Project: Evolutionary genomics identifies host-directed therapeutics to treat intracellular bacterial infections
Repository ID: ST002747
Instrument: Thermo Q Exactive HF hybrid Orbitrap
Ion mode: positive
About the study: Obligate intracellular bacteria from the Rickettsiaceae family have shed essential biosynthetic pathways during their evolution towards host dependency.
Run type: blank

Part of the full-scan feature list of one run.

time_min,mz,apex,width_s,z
6.56,558.4883,3.7e5,7,-
6.56,774.3787,2.0e5,5,1
6.56,599.5151,1.8e5,6,-
6.56,769.4222,8.8e4,4,-
6.56,767.4076,8.5e4,8,-
6.57,772.3626,1.2e5,7,1
6.57,566.5504,1.2e5,4,1
6.57,332.2905,2.7e5,23,1
6.57,760.6296,8.6e4,5,1
6.57,574.5405,7.8e4,5,-
6.57,443.3345,7.1e4,12,-
6.58,369.3516,3.0e5,6,1
6.58,586.5196,8.6e4,6,-
6.59,559.4920,1.4e5,6,-
6.59,309.1307,1.1e5,13,-
6.59,642.5836,7.8e4,7,-
6.59,772.6212,7.2e4,6,-
6.59,359.2404,7.8e4,10,-
6.60,273.1671,1.4e5,22,-
6.60,793.7773,7.0e4,3,-
6.61,600.5181,9.1e4,6,-
6.61,305.9120,7.3e4,32,-
6.61,734.6508,7.0e4,4,-
6.62,382.3163,1.7e5,26,-
6.63,413.2666,2.7e5,26,-
6.63,335.1252,1.3e5,24,-
6.64,374.3628,8.4e4,31,-
6.64,637.5603,1.2e5,4,-
6.64,660.5561,1.1e5,7,-
6.64,339.3452,7.7e4,7,-
6.65,748.6214,1.2e5,6,-
6.65,393.2974,9.1e4,17,-
6.65,713.4899,8.2e4,3,-
6.65,848.7689,7.9e4,14,-
6.65,416.3733,7.5e4,29,-
6.65,714.6378,7.1e4,5,-
6.66,518.4551,1.8e5,5,-
6.66,377.2299,1.5e5,6,-
6.66,736.6451,1.5e5,3,-
6.66,562.4022,1.4e5,7,-
